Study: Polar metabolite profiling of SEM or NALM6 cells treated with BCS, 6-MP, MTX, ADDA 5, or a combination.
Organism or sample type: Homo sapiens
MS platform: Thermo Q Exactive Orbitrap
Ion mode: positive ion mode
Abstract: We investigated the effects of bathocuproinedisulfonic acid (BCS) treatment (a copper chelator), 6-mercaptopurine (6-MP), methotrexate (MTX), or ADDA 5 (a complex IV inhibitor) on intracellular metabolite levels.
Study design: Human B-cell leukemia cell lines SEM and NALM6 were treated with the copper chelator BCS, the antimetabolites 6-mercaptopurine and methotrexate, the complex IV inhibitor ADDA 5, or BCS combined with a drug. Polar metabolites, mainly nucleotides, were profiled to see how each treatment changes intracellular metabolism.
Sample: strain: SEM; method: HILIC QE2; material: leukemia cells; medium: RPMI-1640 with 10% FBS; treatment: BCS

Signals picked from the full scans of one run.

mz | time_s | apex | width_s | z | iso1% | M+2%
129.018 | 618 | 2.9e5 | 19 | - | - | -
166.129 | 618 | 2.9e5 | 20 | - | - | -
255.064 | 618 | 2.4e5 | 9 | - | - | -
577.089 | 618 | 2.2e5 | 10 | - | - | -
175.071 | 618 | 2.1e5 | 29 | - | - | -
311.108 | 618 | 1.9e5 | 56 | - | - | -
439.118 | 618 | 1.8e5 | 16 | - | - | -
88.022 | 618 | 1.8e5 | 170 | - | - | -
224.055 | 618 | 1.7e5 | 9 | - | - | -
74.060 | 618 | 1.6e5 | 98 | - | - | -
129.066 | 618 | 1.5e5 | 54 | - | - | -
170.045 | 618 | 1.4e5 | 63 | - | - | -
303.082 | 620 | 9.7e5 | 32 | 1 | 18 | -
276.071 | 620 | 9.6e5 | 28 | - | - | -
351.102 | 620 | 7.9e5 | 29 | - | - | -
156.029 | 620 | 7.3e5 | 15 | - | - | -
173.056 | 620 | 7.2e5 | 22 | - | - | -
365.068 | 620 | 6.5e5 | 18 | - | - | -
248.076 | 620 | 5.3e5 | 28 | - | - | -
344.058 | 620 | 5.2e5 | 23 | - | - | -
228.071 | 620 | 4.7e5 | 10 | - | - | -
155.045 | 620 | 4.4e5 | 21 | - | - | -
295.113 | 620 | 4.3e5 | 35 | - | - | -
235.092 | 620 | 4.2e5 | 16 | - | - | -
449.104 | 620 | 4.2e5 | 28 | - | - | -
433.108 | 620 | 4.0e5 | 19 | - | - | -
274.055 | 620 | 4.0e5 | 15 | - | - | -
254.087 | 620 | 3.9e5 | 15 | - | - | -
259.056 | 620 | 3.9e5 | 13 | - | - | -
757.086 | 620 | 3.9e5 | 13 | - | - | -
268.102 | 620 | 3.7e5 | 72 | - | - | -
215.016 | 620 | 3.6e5 | 10 | - | - | -
209.077 | 620 | 3.5e5 | 15 | - | - | -
405.113 | 620 | 3.2e5 | 57 | - | - | -
214.035 | 620 | 3.1e5 | 13 | - | - | -
428.082 | 620 | 3.0e5 | 16 | - | - | -
178.071 | 620 | 2.5e5 | 37 | - | - | -
469.129 | 620 | 2.5e5 | 10 | - | - | -
406.097 | 620 | 2.5e5 | 32 | - | - | -
316.065 | 620 | 2.4e5 | 23 | - | - | -
452.103 | 620 | 2.3e5 | 25 | - | - | -
407.129 | 620 | 2.3e5 | 32 | - | - | -
148.054 | 620 | 2.2e5 | 10 | - | - | -
380.118 | 620 | 2.2e5 | 15 | - | - | -
378.102 | 620 | 2.2e5 | 52 | - | - | -
379.097 | 620 | 2.1e5 | 31 | - | - | -
277.199 | 620 | 2.0e5 | 96 | - | - | -
366.084 | 620 | 2.0e5 | 19 | - | - | -
139.050 | 620 | 1.9e5 | 66 | - | - | -
147.092 | 620 | 1.8e5 | 60 | - | - | -
307.065 | 620 | 1.6e5 | 15 | - | - | -
232.043 | 620 | 1.6e5 | 12 | - | - | -
100.039 | 620 | 1.6e5 | 31 | - | - | -
137.035 | 620 | 1.5e5 | 25 | - | - | -
788.613 | 620 | 1.4e5 | 22 | - | - | -
299.087 | 620 | 1.4e5 | 10 | - | - | -
155.081 | 620 | 1.4e5 | 19 | - | - | -
201.050 | 620 | 1.3e5 | 13 | - | - | -
257.076 | 621 | 1.5e6 | 32 | 1 | 15 | -
451.119 | 621 | 1.2e6 | 16 | 1 | 18 | -
266.086 | 621 | 1.1e6 | 51 | - | - | -
338.118 | 621 | 9.0e5 | 18 | - | - | -
324.092 | 621 | 8.3e5 | 38 | - | - | -
136.062 | 621 | 8.0e5 | 60 | - | - | -
239.066 | 621 | 7.6e5 | 29 | - | - | -
128.034 | 621 | 7.6e5 | 25 | - | - | -
260.076 | 621 | 7.0e5 | 54 | - | - | -
308.097 | 621 | 6.1e5 | 38 | - | - | -
203.066 | 621 | 6.0e5 | 28 | - | - | -
146.045 | 621 | 5.1e5 | 19 | - | - | -
236.124 | 621 | 4.8e5 | 15 | - | - | -
301.066 | 621 | 4.7e5 | 16 | - | - | -
234.060 | 621 | 4.2e5 | 19 | - | - | -
365.118 | 621 | 3.9e5 | 22 | - | - | -
195.076 | 621 | 3.8e5 | 22 | - | - | -
157.013 | 621 | 3.7e5 | 10 | - | - | -
235.056 | 621 | 3.6e5 | 25 | - | - | -
360.112 | 621 | 3.5e5 | 15 | - | - | -
305.049 | 621 | 2.8e5 | 26 | - | - | -
185.056 | 621 | 2.8e5 | 62 | - | - | -
215.055 | 621 | 2.7e5 | 22 | - | - | -
188.055 | 621 | 2.4e5 | 34 | - | - | -
408.113 | 621 | 2.4e5 | 71 | - | - | -
349.134 | 621 | 2.4e5 | 12 | - | - | -
187.071 | 621 | 2.3e5 | 15 | - | - | -
216.050 | 621 | 2.2e5 | 19 | - | - | -
345.042 | 621 | 2.1e5 | 40 | - | - | -
90.055 | 621 | 2.1e5 | 23 | - | - | -
126.018 | 621 | 2.1e5 | 13 | - | - | -
433.038 | 621 | 2.1e5 | 10 | - | - | -
186.062 | 621 | 2.1e5 | 12 | - | - | -
175.023 | 621 | 1.9e5 | 12 | - | - | -
335.108 | 621 | 1.9e5 | 50 | - | - | -
194.066 | 621 | 1.9e5 | 41 | - | - | -
195.123 | 621 | 1.8e5 | 32 | - | - | -
378.085 | 621 | 1.7e5 | 9 | - | - | -
373.087 | 621 | 1.7e5 | 13 | - | - | -
197.056 | 621 | 1.6e5 | 16 | - | - | -
415.097 | 621 | 1.6e5 | 47 | - | - | -
110.024 | 621 | 1.6e5 | 7 | - | - | -
644.101 | 621 | 1.5e5 | 9 | - | - | -
166.050 | 621 | 1.4e5 | 31 | - | - | -
375.102 | 621 | 1.3e5 | 16 | - | - | -
311.050 | 621 | 1.3e5 | 7 | - | - | -
112.039 | 623 | 4.8e5 | 29 | - | - | -
177.066 | 623 | 4.4e5 | 12 | - | - | -
218.066 | 623 | 3.3e5 | 32 | - | - | -
447.070 | 623 | 3.0e5 | 20 | - | - | -
348.070 | 623 | 2.9e5 | 26 | - | - | -
419.093 | 623 | 2.5e5 | 22 | - | - | -
113.023 | 623 | 2.4e5 | 25 | - | - | -
290.050 | 623 | 2.4e5 | 22 | - | - | -
426.123 | 623 | 2.3e5 | 18 | - | - | -
228.050 | 623 | 2.0e5 | 69 | - | - | -
310.124 | 623 | 2.0e5 | 10 | - | - | -
377.118 | 623 | 1.9e5 | 52 | - | - | -
406.037 | 623 | 1.8e5 | 27 | - | - | -
343.076 | 623 | 1.8e5 | 22 | - | - | -
144.029 | 623 | 1.8e5 | 20 | - | - | -
317.097 | 623 | 1.7e5 | 31 | - | - | -
410.128 | 623 | 1.7e5 | 28 | - | - | -
397.108 | 623 | 1.7e5 | 31 | - | - | -
300.070 | 623 | 1.6e5 | 41 | - | - | -
225.071 | 623 | 1.4e5 | 9 | - | - | -
326.107 | 623 | 1.3e5 | 10 | - | - | -
213.048 | 624 | 1.1e6 | 13 | - | - | -
208.045 | 624 | 1.0e6 | 24 | - | - | -
88.076 | 624 | 9.6e5 | 340 | - | - | -
164.055 | 624 | 9.6e5 | 13 | - | - | -
368.081 | 624 | 9.5e5 | 27 | 1 | 12 | -
351.043 | 624 | 9.0e5 | 12 | - | - | -
248.124 | 624 | 8.7e5 | 22 | - | - | -
285.071 | 624 | 7.8e5 | 15 | - | - | -
137.046 | 624 | 7.4e5 | 15 | - | - | -
349.054 | 624 | 6.2e5 | 13 | - | - | -
258.060 | 624 | 5.9e5 | 22 | - | - | -
247.056 | 624 | 3.6e5 | 18 | - | - | -
364.087 | 624 | 2.7e5 | 22 | - | - | -
292.066 | 624 | 2.5e5 | 16 | - | - | -
496.093 | 624 | 2.4e5 | 13 | - | - | -
435.124 | 624 | 2.2e5 | 28 | - | - | -
277.066 | 624 | 2.1e5 | 22 | - | - | -
127.050 | 624 | 2.1e5 | 34 | - | - | -
267.061 | 624 | 2.1e5 | 12 | - | - | -
279.090 | 624 | 2.1e5 | 48 | - | - | -
449.089 | 624 | 2.0e5 | 21 | - | - | -
290.098 | 624 | 1.9e5 | 40 | - | - | -
436.107 | 624 | 1.8e5 | 35 | - | - | -
240.050 | 624 | 1.6e5 | 37 | - | - | -
174.076 | 624 | 1.4e5 | 32 | - | - | -
305.069 | 624 | 1.4e5 | 23 | - | - | -
125.023 | 624 | 1.3e5 | 10 | - | - | -
244.045 | 626 | 1.5e6 | 16 | 1 | 10 | -
206.066 | 626 | 7.5e5 | 16 | - | - | -
307.076 | 626 | 5.7e5 | 15 | - | - | -
415.118 | 626 | 4.8e5 | 18 | - | - | -
290.086 | 626 | 4.7e5 | 22 | - | - | -
234.108 | 626 | 4.1e5 | 21 | - | - | -
160.060 | 626 | 4.0e5 | 18 | - | - | -
358.097 | 626 | 3.5e5 | 26 | - | - | -
140.034 | 626 | 3.2e5 | 28 | - | - | -
353.107 | 626 | 2.9e5 | 49 | - | - | -
284.097 | 626 | 2.2e5 | 32 | - | - | -
409.108 | 626 | 2.0e5 | 21 | - | - | -
297.100 | 626 | 1.9e5 | 24 | - | - | -
460.119 | 626 | 1.9e5 | 37 | - | - | -
323.060 | 626 | 1.8e5 | 22 | - | - | -
167.034 | 626 | 1.8e5 | 44 | - | - | -
330.092 | 626 | 1.7e5 | 10 | - | - | -
141.041 | 626 | 1.6e5 | 10 | - | - | -
446.104 | 626 | 1.5e5 | 10 | - | - | -
371.035 | 626 | 1.4e5 | 9 | - | - | -
137.071 | 626 | 1.4e5 | 117 | - | - | -
141.018 | 627 | 3.4e5 | 26 | - | - | -
491.089 | 627 | 3.4e5 | 21 | - | - | -
239.139 | 627 | 3.3e5 | 291 | - | - | -
335.097 | 627 | 3.2e5 | 34 | - | - | -
314.050 | 627 | 2.7e5 | 27 | - | - | -
169.013 | 627 | 2.3e5 | 12 | - | - | -
560.135 | 627 | 2.2e5 | 41 | - | - | -
395.092 | 627 | 2.1e5 | 35 | - | - | -
571.124 | 627 | 2.1e5 | 13 | - | - | -
394.108 | 627 | 1.8e5 | 9 | - | - | -
396.113 | 627 | 1.7e5 | 60 | - | - | -
229.081 | 627 | 1.7e5 | 57 | - | - | -
414.005 | 627 | 1.6e5 | 486 | - | - | -
289.055 | 627 | 1.5e5 | 58 | - | - | -
210.040 | 627 | 1.5e5 | 10 | - | - | -
360.092 | 627 | 1.3e5 | 40 | - | - | -
168.029 | 629 | 1.1e6 | 13 | - | - | -
226.056 | 629 | 8.7e5 | 12 | - | - | -
158.045 | 629 | 7.1e5 | 13 | - | - | -
273.071 | 629 | 6.3e5 | 16 | - | - | -
350.118 | 629 | 5.1e5 | 16 | - | - | -
607.100 | 629 | 3.2e5 | 13 | - | - | -
171.040 | 629 | 2.7e5 | 34 | - | - | -
381.113 | 629 | 1.6e5 | 21 | - | - | -
272.087 | 629 | 1.5e5 | 25 | - | - | -
307.113 | 629 | 1.4e5 | 31 | - | - | -
193.082 | 629 | 1.3e5 | 13 | - | - | -
221.077 | 630 | 7.7e5 | 34 | - | - | -
186.040 | 630 | 5.3e5 | 13 | - | - | -
354.102 | 630 | 5.2e5 | 37 | - | - | -
262.103 | 630 | 3.5e5 | 34 | - | - | -
218.077 | 630 | 2.4e5 | 13 | - | - | -
182.045 | 630 | 2.3e5 | 32 | - | - | -
317.061 | 630 | 1.6e5 | 27 | - | - | -
255.061 | 630 | 1.5e5 | 12 | - | - | -
367.097 | 632 | 7.5e5 | 60 | - | - | -
314.074 | 632 | 4.0e5 | 18 | - | - | -
439.020 | 632 | 2.5e5 | 12 | - | - | -
200.055 | 632 | 1.8e5 | 51 | - | - | -
246.985 | 632 | 1.7e5 | 13 | - | - | -
402.113 | 632 | 1.4e5 | 37 | - | - | -
337.087 | 633 | 1.5e6 | 50 | 1 | 15 | -
288.071 | 633 | 5.0e5 | 13 | - | - | -
392.081 | 633 | 1.7e5 | 24 | - | - | -
187.021 | 633 | 1.6e5 | 13 | - | - | -
124.087 | 633 | 1.4e5 | 143 | - | - | -
402.087 | 635 | 9.7e5 | 6 | - | - | -
384.076 | 635 | 7.1e5 | 7 | - | - | -
277.102 | 635 | 5.4e5 | 12 | - | - | -
407.042 | 635 | 4.7e5 | 6 | - | - | -
251.087 | 635 | 4.4e5 | 12 | - | - | -
246.060 | 635 | 3.2e5 | 35 | - | - | -
201.051 | 636 | 3.6e5 | 15 | - | - | -
245.113 | 636 | 2.9e5 | 15 | - | - | -
371.129 | 637 | 1.1e6 | 33 | 1 | 14 | -
484.096 | 637 | 4.3e5 | 15 | - | - | -
345.055 | 637 | 2.4e5 | 25 | - | - | -
209.003 | 637 | 2.3e5 | 21 | - | - | -
248.087 | 637 | 1.8e5 | 16 | - | - | -
183.040 | 637 | 1.6e5 | 24 | - | - | -
324.058 | 637 | 1.5e5 | 7 | - | - | -
190.050 | 637 | 1.4e5 | 482 | - | - | -
332.108 | 639 | 3.9e5 | 18 | - | - | -
475.094 | 639 | 3.3e5 | 40 | - | - | -
347.059 | 639 | 2.9e5 | 15 | - | - | -
375.089 | 639 | 2.8e5 | 34 | - | - | -
357.055 | 639 | 2.4e5 | 10 | - | - | -
335.073 | 640 | 1.2e6 | 12 | - | - | -
423.124 | 640 | 2.3e5 | 75 | - | - | -
243.026 | 640 | 2.3e5 | 15 | - | - | -
154.097 | 640 | 1.8e5 | 28 | - | - | -
290.145 | 640 | 1.6e5 | 9 | - | - | -
339.103 | 642 | 1.5e6 | 40 | 1 | 11 | -
283.018 | 642 | 3.2e5 | 15 | - | - | -
390.102 | 642 | 3.1e5 | 35 | - | - | -
386.095 | 642 | 2.5e5 | 15 | - | - | -
95.060 | 643 | 1.0e6 | 44 | - | - | -
113.107 | 643 | 9.2e5 | 511 | 1 | 9 | -
280.066 | 643 | 5.5e5 | 16 | - | - | -
172.024 | 643 | 1.5e5 | 18 | - | - | -
262.050 | 645 | 1.2e6 | 22 | - | - | -
364.098 | 645 | 6.9e5 | 41 | 1 | 13 | -
203.052 | 645 | 4.7e5 | 9 | - | - | -
626.118 | 645 | 4.0e5 | 15 | 1 | 28 | -
342.042 | 645 | 2.5e5 | 33 | - | - | -
112.087 | 645 | 2.2e5 | 49 | - | - | -
317.048 | 645 | 1.5e5 | 21 | - | - | -
232.042 | 645 | 1.4e5 | 13 | - | - | -
319.076 | 646 | 1.2e6 | 18 | 1 | 15 | -
264.071 | 646 | 7.1e5 | 41 | - | - | -
598.000 | 646 | 6.8e5 | 25 | 1 | 29 | -
295.077 | 646 | 6.5e5 | 12 | - | - | -
306.081 | 646 | 5.5e5 | 56 | - | - | -
223.075 | 646 | 3.3e5 | 12 | - | - | -
517.129 | 646 | 2.6e5 | 34 | - | - | -
285.094 | 646 | 1.9e5 | 140 | - | - | -
481.130 | 646 | 1.7e5 | 49 | - | - | -
244.079 | 646 | 1.4e5 | 7 | - | - | -
230.027 | 648 | 7.3e5 | 37 | - | - | -
430.108 | 648 | 6.1e5 | 19 | 1 | 23 | -
394.097 | 648 | 2.8e5 | 13 | - | - | -
447.066 | 648 | 1.9e5 | 12 | - | - | -
311.050 | 648 | 1.9e5 | 15 | - | - | -
289.066 | 649 | 3.4e5 | 21 | - | - | -
385.027 | 649 | 3.0e5 | 12 | - | - | -
531.157 | 649 | 2.2e5 | 47 | - | - | -
474.098 | 649 | 2.0e5 | 13 | - | - | -
250.055 | 649 | 1.6e5 | 13 | - | - | -
279.082 | 649 | 1.6e5 | 31 | - | - | -
329.061 | 651 | 1.5e6 | 16 | 1 | 15 | -
313.029 | 651 | 4.0e5 | 16 | - | - | -
360.054 | 651 | 3.7e5 | 22 | - | - | -
389.129 | 651 | 2.6e5 | 12 | - | - | -
478.062 | 651 | 2.2e5 | 12 | - | - | -
346.076 | 651 | 2.2e5 | 53 | - | - | -
315.081 | 651 | 1.8e5 | 74 | - | - | -
325.064 | 651 | 1.7e5 | 16 | - | - | -
324.058 | 651 | 1.5e5 | 9 | - | - | -
485.133 | 651 | 1.5e5 | 18 | - | - | -
391.035 | 651 | 1.4e5 | 7 | - | - | -
489.084 | 652 | 1.4e6 | 15 | 1 | 18 | -
412.097 | 652 | 1.5e5 | 34 | - | - | -
161.056 | 652 | 1.3e5 | 19 | - | - | -
216.087 | 654 | 5.3e5 | 6 | - | - | -
277.102 | 654 | 4.7e5 | 7 | - | - | -
376.134 | 654 | 1.8e5 | 34 | - | - | -
203.102 | 654 | 1.5e5 | 12 | - | - | -
377.082 | 655 | 1.3e6 | 21 | - | - | -
273.036 | 655 | 9.4e5 | 18 | - | - | -
484.129 | 655 | 6.7e5 | 18 | - | - | -
318.092 | 655 | 6.2e5 | 18 | - | - | -
362.069 | 655 | 6.1e5 | 13 | - | - | -
318.081 | 655 | 5.0e5 | 19 | - | - | -
467.101 | 655 | 2.4e5 | 16 | - | - | -
385.087 | 655 | 1.8e5 | 31 | - | - | -
288.082 | 657 | 2.2e5 | 18 | - | - | -
385.038 | 657 | 1.6e5 | 12 | - | - | -
261.071 | 658 | 1.5e6 | 19 | 1 | 11 | -
244.190 | 658 | 2.5e5 | 512 | - | - | -
363.102 | 658 | 1.7e5 | 33 | - | - | -
346.123 | 658 | 1.6e5 | 18 | - | - | -
389.080 | 660 | 6.4e5 | 18 | 1 | 15 | -
363.055 | 660 | 4.8e5 | 16 | - | - | -
376.098 | 660 | 3.1e5 | 22 | - | - | -
243.061 | 660 | 2.4e5 | 25 | - | - | -
378.085 | 660 | 1.9e5 | 21 | - | - | -
328.077 | 660 | 1.5e5 | 32 | - | - | -
534.120 | 660 | 1.5e5 | 15 | - | - | -
448.119 | 661 | 7.9e5 | 43 | 1 | 19 | -
349.087 | 663 | 1.3e6 | 18 | 1 | 11 | -
348.055 | 663 | 9.1e5 | 18 | 1 | 14 | -
229.045 | 663 | 6.7e5 | 12 | - | - | -
320.060 | 663 | 6.5e5 | 81 | - | - | -
236.076 | 663 | 5.8e5 | 27 | - | - | -
274.055 | 663 | 4.1e5 | 25 | - | - | -
253.045 | 663 | 1.7e5 | 15 | - | - | -
150.027 | 663 | 1.4e5 | 495 | - | - | -
331.076 | 664 | 8.6e5 | 32 | 1 | 14 | -
282.081 | 664 | 3.9e5 | 18 | - | - | -
275.039 | 664 | 2.5e5 | 19 | - | - | -
182.165 | 664 | 1.6e5 | 205 | - | - | -
896.062 | 664 | 1.5e5 | 13 | - | - | -
304.066 | 666 | 1.2e6 | 21 | 1 | 12 | -
627.948 | 666 | 5.0e5 | 16 | 1 | 26 | -
231.061 | 666 | 3.4e5 | 19 | - | - | -
424.108 | 666 | 2.5e5 | 24 | - | - | -
370.097 | 666 | 2.4e5 | 61 | - | - | -
252.071 | 666 | 2.3e5 | 19 | - | - | -
165.051 | 666 | 2.2e5 | 19 | - | - | -
222.061 | 666 | 2.2e5 | 25 | - | - | -
81.998 | 666 | 1.8e5 | 7 | - | - | -
567.061 | 666 | 1.7e5 | 12 | - | - | -
302.050 | 666 | 1.5e5 | 72 | - | - | -
309.092 | 666 | 1.4e5 | 41 | - | - | -
295.056 | 666 | 1.3e5 | 10 | - | - | -
398.092 | 666 | 1.3e5 | 25 | - | - | -
141.018 | 666 | 1.3e5 | 13 | - | - | -
584.088 | 667 | 1.1e6 | 15 | 1 | 19 | 7
366.102 | 667 | 5.1e5 | 16 | - | - | -
479.114 | 667 | 4.1e5 | 16 | - | - | -
310.076 | 667 | 3.9e5 | 49 | - | - | -
336.103 | 667 | 2.5e5 | 32 | - | - | -
746.097 | 667 | 2.1e5 | 16 | - | - | -
589.043 | 667 | 1.8e5 | 22 | - | - | -
200.040 | 667 | 1.3e5 | 12 | - | - | -
437.105 | 667 | 1.3e5 | 12 | - | - | -
334.076 | 669 | 6.3e5 | 56 | - | - | -
422.035 | 669 | 5.6e5 | 18 | - | - | -
236.124 | 669 | 5.2e5 | 18 | - | - | -
589.009 | 669 | 4.3e5 | 16 | 1 | 27 | -
461.103 | 669 | 4.1e5 | 13 | - | - | -
180.050 | 669 | 3.2e5 | 13 | - | - | -
546.999 | 669 | 2.5e5 | 16 | - | - | -
97.028 | 669 | 2.4e5 | 16 | - | - | -
551.952 | 669 | 2.2e5 | 23 | - | - | -
560.924 | 669 | 1.5e5 | 10 | - | - | -
287.039 | 669 | 1.4e5 | 13 | - | - | -
410.024 | 669 | 1.4e5 | 13 | - | - | -
333.092 | 670 | 1.4e6 | 12 | 1 | 12 | -
139.123 | 670 | 1.3e6 | 411 | - | - | -
348.070 | 670 | 8.3e5 | 31 | - | - | -
291.129 | 670 | 7.6e5 | 13 | 1 | 13 | -
352.087 | 670 | 5.0e5 | 74 | - | - | -
277.066 | 670 | 3.8e5 | 28 | - | - | -
759.973 | 670 | 2.6e5 | 18 | - | - | -
348.092 | 670 | 2.2e5 | 21 | - | - | -
314.107 | 671 | 5.5e5 | 19 | - | - | -
317.061 | 671 | 4.3e5 | 19 | - | - | -
207.061 | 671 | 4.1e5 | 16 | - | - | -
376.086 | 671 | 1.6e5 | 49 | - | - | -
344.108 | 671 | 1.5e5 | 21 | - | - | -
407.129 | 673 | 2.6e5 | 19 | - | - | -
422.092 | 673 | 2.5e5 | 22 | - | - | -
426.990 | 673 | 1.5e5 | 24 | - | - | -
521.125 | 673 | 1.3e5 | 37 | - | - | -
176.038 | 674 | 1.4e5 | 10 | - | - | -
480.098 | 674 | 1.4e5 | 53 | - | - | -
303.047 | 676 | 7.4e5 | 18 | - | - | -
335.071 | 676 | 5.6e5 | 15 | - | - | -
251.087 | 676 | 4.0e5 | 27 | - | - | -
364.064 | 676 | 2.8e5 | 15 | - | - | -
137.065 | 676 | 1.5e5 | 50 | - | - | -
194.085 | 676 | 1.4e5 | 155 | - | - | -
74.096 | 677 | 1.3e6 | 316 | - | - | -
387.064 | 677 | 5.2e5 | 43 | - | - | -
343.039 | 677 | 1.5e5 | 15 | - | - | -
429.039 | 677 | 1.3e5 | 44 | - | - | -
